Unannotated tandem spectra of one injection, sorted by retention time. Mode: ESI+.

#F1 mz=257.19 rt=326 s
145.101 100
257.190 65
159.117 55
131.086 53
185.132 50
157.101 30
171.117 27
183.117 25
239.179 24
197.133 23
117.070 22
173.132 20
143.086 19
169.101 19
95.086 19
129.070 19
67.055 18
81.070 18
57.034 13
133.101 12
119.086 10
186.136 10

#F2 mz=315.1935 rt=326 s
187.112 100
315.195 21
199.112 12
213.128 10
188.115 5
227.143 5
131.086 4
107.086 3
269.190 3
171.080 3
115.964 3
95.086 3
81.070 3
219.869 2
147.082 2
173.133 2
145.064 2
83.086 2
93.070 2
62.988 2

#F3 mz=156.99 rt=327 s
115.964 100
125.003 49
106.992 46
74.938 29
133.975 17
97.008 15
92.949 9
78.998 8
102.092 2
116.972 1
156.990 1
110.072 1
72.938 1
130.008 1

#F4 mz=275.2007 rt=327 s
133.101 100
119.086 89
275.200 89
105.070 76
147.117 73
91.055 55
81.070 39
107.086 32
145.101 31
93.070 31
219.174 31
95.086 30
159.117 29
131.086 26
79.055 25
67.055 25
161.132 23
69.070 22
121.101 21
55.055 20
83.086 17
57.034 17

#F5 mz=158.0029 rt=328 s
125.003 100
106.992 93
115.964 45
117.960 33
97.008 29
74.938 18
78.998 16
128.951 13
76.934 10
55.935 9
133.975 7
92.949 6
102.092 5
135.945 5
135.970 5
146.961 4
94.944 3
116.961 3
90.948 2
158.003 2
130.008 2
131.086 2

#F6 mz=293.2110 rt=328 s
219.174 100
81.070 59
119.086 34
93.070 33
95.086 32
109.065 26
67.055 26
107.086 25
105.070 23
133.101 23
121.101 22
57.034 22
79.055 20
91.055 20
147.117 19
83.086 18
145.101 17
275.201 17
131.086 16
109.102 15
123.081 14
69.071 14

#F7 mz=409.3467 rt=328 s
95.086 100
81.070 69
139.112 56
107.086 55
121.101 55
135.117 49
109.102 47
149.132 40
177.164 36
215.180 36
147.117 34
187.148 34
93.070 31
133.101 27
173.133 27
161.133 26
189.163 26
119.086 25
123.117 24
175.149 24
137.132 24
69.070 23

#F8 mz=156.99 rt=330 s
115.964 100
125.003 48
106.992 46
74.938 30
133.975 17
97.008 15
92.948 9
78.998 9
116.972 2
110.072 2
102.092 2
63.891 1
142.078 1
116.961 1
130.008 1
113.964 1

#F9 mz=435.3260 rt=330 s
95.086 100
173.132 74
121.101 64
147.117 64
229.158 59
159.117 57
105.070 51
133.101 51
189.164 50
119.086 50
107.086 50
109.101 49
215.143 45
201.164 45
145.101 45
187.148 40
435.326 37
81.070 37
349.252 32
199.148 28
149.096 27
161.133 27

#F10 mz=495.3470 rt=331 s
229.159 100
173.133 73
95.086 65
203.143 65
147.117 62
121.101 61
145.101 53
107.086 53
133.101 51
119.086 50
159.117 42
81.070 41
161.132 40
233.154 39
189.164 38
109.101 38
349.253 37
201.164 33
199.148 30
105.070 28
187.148 28
131.086 27

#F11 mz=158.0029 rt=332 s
125.003 100
106.992 93
115.964 53
117.960 36
97.008 32
74.938 20
78.998 17
76.934 11
128.951 11
55.935 9
133.975 8
92.949 6
135.970 6
102.092 6
135.945 5
146.961 4
94.944 4
116.973 4
130.008 3
148.018 2
116.961 2
90.948 2

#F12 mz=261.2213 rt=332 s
121.101 100
175.148 82
135.117 78
95.086 77
203.179 69
63.967 68
107.086 66
93.070 63
147.117 59
243.211 56
109.101 55
81.070 54
119.086 51
187.148 51
173.132 49
133.101 44
261.221 43
159.117 41
105.070 40
145.100 38
149.133 34
69.070 32

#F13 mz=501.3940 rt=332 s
163.112 100
123.117 82
135.117 67
121.101 36
107.086 35
95.086 30
149.132 26
109.101 22
81.070 20
227.179 19
119.086 18
133.101 17
285.221 16
93.070 15
151.112 14
245.190 13
147.117 13
137.132 12
247.205 12
229.195 11
257.226 11
187.148 10

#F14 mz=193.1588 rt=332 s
109.065 100
193.159 78
175.148 63
135.117 57
107.086 37
119.086 35
95.050 33
123.117 32
133.101 30
93.070 26
69.070 25
137.096 21
95.086 21
109.101 20
71.050 18
85.065 16
81.070 15
149.132 15
97.102 14
121.101 12
105.070 11
123.081 9

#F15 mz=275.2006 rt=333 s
149.096 100
133.101 74
119.086 66
275.200 66
105.070 56
107.086 54
147.117 51
79.055 49
67.055 45
109.101 39
81.070 37
93.070 36
91.055 33
95.086 30
55.055 28
145.101 25
131.085 23
121.101 23
63.966 19
107.049 18
159.117 17
69.070 17

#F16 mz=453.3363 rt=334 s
233.154 100
95.086 63
173.132 43
147.117 42
121.101 34
109.101 24
159.117 24
133.101 23
107.086 19
119.086 19
135.117 18
145.101 17
81.070 16
127.112 15
187.148 15
229.159 14
93.070 14
137.096 13
113.096 13
71.050 12
189.164 12
157.101 12

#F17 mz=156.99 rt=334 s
115.964 100
125.003 49
106.992 45
74.938 31
133.975 17
97.008 15
92.948 10
78.998 9
116.973 3
102.092 2
110.072 1
130.008 1
156.991 1
116.960 1
142.078 1

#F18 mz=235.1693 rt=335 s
235.169 100
179.107 41
57.071 34
180.110 3
63.972 3
123.044 2
219.138 1
95.086 1
81.070 1
58.074 1
107.086 1
93.070 1
217.159 1
63.976 1

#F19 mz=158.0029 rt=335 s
125.003 100
106.992 91
115.964 51
117.960 33
97.008 30
74.938 19
78.998 17
76.933 11
128.951 11
55.935 9
133.975 8
102.092 6
92.948 6
135.970 6
135.945 5
94.944 4
146.961 3
116.961 2
148.018 2
130.008 2
153.956 2
63.003 2

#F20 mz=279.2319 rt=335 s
111.117 100
81.070 81
95.086 76
67.055 57
69.070 44
149.023 40
109.101 37
57.071 25
107.086 23
93.070 17
121.101 16
123.117 15
135.117 12
133.101 10
83.086 9
137.133 8
105.070 7
55.055 7
79.055 7
145.101 6
149.132 6
173.132 6

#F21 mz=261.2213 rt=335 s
121.101 100
107.086 95
93.070 84
243.211 77
95.086 76
135.117 74
109.101 71
147.117 64
203.179 60
81.070 60
149.132 56
261.221 56
133.101 49
161.132 44
173.132 43
187.148 42
119.086 41
159.117 39
67.055 39
145.101 38
79.055 37
105.070 34

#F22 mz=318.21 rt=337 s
285.182 100
286.186 33
165.088 16
80.024 16
148.086 7
65.886 4
285.151 3
147.078 3
245.151 3
107.086 3
216.152 2
56.965 2
219.135 2
294.954 2
60.045 2
65.883 2
61.011 2
135.116 2
97.992 2
93.070 2
199.132 2
117.960 2

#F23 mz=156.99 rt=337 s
115.964 100
125.003 41
106.992 38
74.938 31
133.975 17
97.008 12
92.948 9
78.998 7
102.092 2
116.972 2
116.961 1
110.071 1
156.990 1

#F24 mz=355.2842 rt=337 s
95.086 100
81.070 89
109.101 66
67.055 59
121.101 48
83.086 46
69.070 43
97.101 35
135.117 31
107.086 31
123.117 30
93.070 29
133.101 29
161.133 27
163.148 26
245.226 24
147.117 22
149.132 22
57.071 19
175.149 18
263.236 17
308.900 17

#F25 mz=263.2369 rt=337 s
95.086 100
81.070 100
109.101 67
67.055 58
133.101 24
263.237 24
123.117 24
121.101 24
93.070 23
245.226 22
69.070 20
83.086 19
107.086 18
57.071 17
135.117 15
119.086 15
161.133 15
147.117 14
79.055 13
175.148 12
91.055 12
71.086 11

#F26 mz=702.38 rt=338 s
539.318 100
702.374 60
540.322 53
347.095 6
541.328 4
65.885 2
259.079 1
185.042 1

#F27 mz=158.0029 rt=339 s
125.003 100
106.992 94
115.964 61
117.960 42
97.008 30
74.938 22
78.998 17
76.933 13
128.951 11
133.975 10
55.935 7
92.948 7
135.970 7
102.092 7
135.945 5
94.944 4
116.961 3
130.008 3
146.961 3
158.003 2
148.018 2
107.951 2

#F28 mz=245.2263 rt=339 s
245.226 100
161.132 88
133.101 67
121.101 66
95.086 63
81.070 54
147.117 52
175.148 49
119.086 48
107.086 45
93.070 43
163.148 41
67.055 33
149.133 33
135.117 33
69.070 28
109.101 27
105.070 26
91.055 24
189.164 24
79.055 22
83.086 18

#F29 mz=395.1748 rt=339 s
98.097 100
311.117 53
182.154 15
312.120 5
99.100 3
147.117 3
95.086 3
85.065 3
57.071 3
135.117 3
187.148 3
395.173 3
294.089 2
161.133 2
121.101 2
81.070 2
96.081 2
149.133 2
159.117 2
69.070 2
133.101 2
119.086 2

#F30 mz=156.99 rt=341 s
115.964 100
125.003 38
106.992 35
74.938 30
133.975 18
97.008 11
92.949 10
78.998 6
102.092 2
116.972 2
110.071 1
156.990 1
116.961 1

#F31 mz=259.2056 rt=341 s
201.164 100
159.117 46
145.101 38
173.132 33
259.206 30
147.117 25
133.102 24
185.133 23
95.086 23
241.195 21
107.086 20
105.070 19
119.086 19
81.070 19
131.086 19
157.101 16
121.101 16
199.149 15
93.071 14
109.101 14
171.117 14
161.132 12

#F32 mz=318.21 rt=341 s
217.120 100
80.024 30
218.123 19
147.078 15
93.031 8
299.201 6
318.212 4
217.141 3
81.071 3
285.182 3
253.158 3
121.102 3
148.086 3
123.117 2
67.055 2
55.976 2
302.817 2
86.113 2
241.196 2
151.858 2

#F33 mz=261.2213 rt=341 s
121.101 100
93.070 83
107.086 82
95.086 80
81.070 79
135.117 75
243.211 67
203.179 60
147.117 54
149.132 53
161.133 50
261.221 46
109.101 46
187.148 44
133.101 40
69.071 39
79.055 39
119.086 37
173.133 35
145.101 33
105.070 32
67.055 32

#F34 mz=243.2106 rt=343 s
243.211 100
161.133 40
173.133 36
187.148 30
147.117 29
145.101 26
159.117 24
121.101 23
133.101 21
131.086 21
81.070 20
95.086 20
135.117 18
109.102 18
119.086 17
67.055 13
201.164 12
105.070 11
107.086 11
149.132 10
91.055 9
175.148 9

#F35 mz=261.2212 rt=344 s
93.070 100
107.086 94
81.070 93
121.101 86
95.086 83
135.117 71
67.055 63
149.132 56
79.055 52
261.221 49
163.148 44
243.210 43
109.101 38
161.132 29
147.117 28
119.086 27
133.101 26
131.085 25
145.101 25
105.070 24
69.070 24
173.132 20

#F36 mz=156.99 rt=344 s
115.964 100
125.003 34
106.992 34
74.938 29
133.975 16
97.008 11
92.948 9
78.998 6
102.092 2
116.972 1
116.961 1
110.071 1
156.990 1

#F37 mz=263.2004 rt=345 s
123.080 100
95.086 88
107.086 24
121.101 24
137.096 20
81.070 17
187.148 12
93.070 11
125.096 8
109.101 7
67.055 7
105.070 7
133.101 7
109.065 6
124.084 6
71.050 5
151.112 5
135.117 5
227.180 5
145.101 5
131.085 5
263.201 5

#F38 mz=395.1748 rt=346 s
98.097 100
311.117 56
182.154 16
312.119 4
96.081 3
99.100 3
395.174 3
57.070 3
322.309 1
294.090 1
329.196 1
95.086 1
85.065 1

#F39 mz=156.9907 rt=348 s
115.964 100
125.003 35
106.992 33
74.938 30
133.975 17
97.008 10
92.948 9
78.998 6
116.973 2
102.092 2
156.991 1
110.071 1
116.961 1

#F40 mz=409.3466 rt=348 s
203.179 100
95.086 83
177.164 77
149.132 62
121.101 57
205.158 54
107.086 53
109.101 45
175.148 42
163.148 36
147.117 33
81.070 32
133.101 31
135.117 31
189.164 30
187.148 29
93.070 23
119.086 23
105.070 21
163.112 20
123.117 18
161.133 18

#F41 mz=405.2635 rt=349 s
95.086 100
81.070 94
69.034 79
133.101 74
107.086 72
67.055 71
121.101 61
93.070 59
119.086 58
159.116 56
145.101 50
135.117 49
109.101 48
131.086 48
81.034 45
147.117 44
91.055 43
105.070 42
173.133 39
157.101 36
117.070 35
79.055 33

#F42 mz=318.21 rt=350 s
318.211 100
95.086 70
65.887 67
81.071 60
60.045 47
65.884 44
262.144 43
294.953 43
119.086 41
157.971 40
294.922 38
69.071 37
305.005 36
133.102 33

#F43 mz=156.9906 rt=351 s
115.964 100
74.938 29
125.003 29
106.992 27
133.975 19
92.948 9
97.008 8
78.998 5
116.973 2
102.092 2
156.990 1
116.961 1

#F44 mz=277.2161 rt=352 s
235.169 100
93.070 34
107.086 19
79.055 16
135.117 15
121.101 14
57.071 14
81.070 12
236.172 11
95.086 10
179.107 10
67.055 9
149.132 7
69.070 7
119.086 6
277.215 5
105.070 5
83.086 5
55.055 5
133.101 4
147.117 4
91.055 4

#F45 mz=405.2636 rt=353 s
81.070 100
95.086 88
93.070 81
67.055 70
133.101 64
119.086 63
131.086 61
121.101 61
105.070 58
159.117 57
69.034 55
81.034 54
145.101 53
107.086 52
147.117 47
69.070 45
109.101 45
91.055 45
64.052 43
161.132 40
79.055 38
157.101 37

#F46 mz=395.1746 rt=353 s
98.097 100
311.117 51
182.154 16
312.120 5
96.081 3
99.100 3
322.311 2
95.086 2
57.070 2
294.091 2
395.173 1
293.107 1

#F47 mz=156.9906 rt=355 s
115.964 100
74.938 30
125.003 29
106.992 27
133.975 17
92.948 9
97.008 9
78.997 5
102.092 2
116.972 1
156.990 1
110.071 1

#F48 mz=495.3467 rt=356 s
95.086 100
109.101 93
107.086 87
137.096 63
121.101 59
71.050 58
159.117 53
145.102 52
127.112 49
81.070 48
183.117 47
197.133 46
267.174 44
131.086 43
69.070 43
119.086 40
123.117 39
185.132 39
169.101 39
69.034 39
93.070 38
133.101 36

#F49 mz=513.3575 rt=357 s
107.086 100
95.086 96
149.096 71
145.101 67
197.133 61
137.096 58
183.117 57
159.117 55
69.034 55
111.081 55
109.102 54
133.101 53
69.071 48
121.102 48
155.086 47
93.070 47
157.101 46
171.117 45
127.112 44
267.175 42
249.163 42
81.070 40

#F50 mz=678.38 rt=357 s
515.319 100
678.375 73
516.322 51
63.916 6
517.325 6
347.095 6
185.042 3
259.079 1

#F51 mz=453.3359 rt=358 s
95.086 100
145.101 77
149.096 74
107.086 71
133.101 60
69.034 59
197.133 56
109.102 52
159.117 51
111.081 50
183.116 48
119.086 47
81.070 42
131.085 40
199.148 40
173.133 39
147.117 38
215.143 37
93.070 36
185.133 36
157.101 35
121.102 34

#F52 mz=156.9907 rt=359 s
115.964 100
74.938 32
125.003 28
106.992 26
133.975 17
92.948 9
97.008 9
78.998 4
116.972 2
102.092 2
110.071 1
116.962 1
156.991 1

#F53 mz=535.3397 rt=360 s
535.339 100
64.052 16
109.102 1
112.147 1
95.086 1
400.400 1
261.780 1
316.361 1

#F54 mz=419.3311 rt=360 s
201.164 100
159.117 81
199.148 77
121.101 60
145.101 60
189.164 58
133.101 57
173.132 53
109.101 52
95.086 50
187.148 48
419.330 44
107.086 44
147.117 43
119.086 41
135.117 37
81.070 33
161.132 33
157.101 33
215.143 33
213.164 29
171.117 28

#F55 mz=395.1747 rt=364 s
98.097 100
311.117 56
182.154 16
312.121 6
99.100 5
395.175 3
96.081 3
322.308 3
85.065 2
81.070 1
57.070 1
105.070 1
93.070 1
294.088 1

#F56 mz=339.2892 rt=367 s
69.070 100
83.086 85
95.086 66
81.070 61
97.101 55
55.055 52
57.071 43
67.055 41
57.034 35
121.101 34
109.101 33
93.070 27
135.117 26
71.086 23
107.086 21
79.055 14
111.117 13
85.102 12
123.117 12
97.065 11
149.132 11
339.289 9

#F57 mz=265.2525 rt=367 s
95.086 100
69.070 96
83.086 92
121.101 90
81.070 82
97.102 76
135.117 74
67.055 56
109.101 48
93.070 40
57.071 39
107.086 37
55.055 36
97.065 33
111.117 26
149.132 25
111.081 24
79.055 23
265.252 22
71.086 21
247.242 18
123.117 18

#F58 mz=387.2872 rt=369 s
387.287 100
95.086 4
114.092 3
81.070 3
65.097 2
175.014 2
69.070 2
109.015 2
135.117 2
107.086 2
82.918 2

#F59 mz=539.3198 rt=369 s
539.317 100
185.042 2
95.086 2
107.086 1
109.101 1
65.888 1
321.227 1
65.891 1
377.271 1

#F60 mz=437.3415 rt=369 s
95.086 100
127.112 95
107.086 83
109.101 73
71.050 67
123.081 64
121.101 62
269.190 57
123.117 52
145.101 47
157.101 45
81.070 44
171.117 43
159.117 42
69.070 40
131.086 39
135.117 38
183.117 37
133.101 37
147.117 35
93.070 34
163.148 34

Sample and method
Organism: Euphorbiaceae
Mass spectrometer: Q-Exactive Plus
Preparation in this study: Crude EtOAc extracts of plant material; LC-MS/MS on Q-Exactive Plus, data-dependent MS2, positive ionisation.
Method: Q-Exactive Plus, ddMS2, positive mode
Extract: ethyl acetate
Material: plant crude extract
Setting: New Caledonia
Project: New Caledonian Euphorbiaceae part2
MassIVE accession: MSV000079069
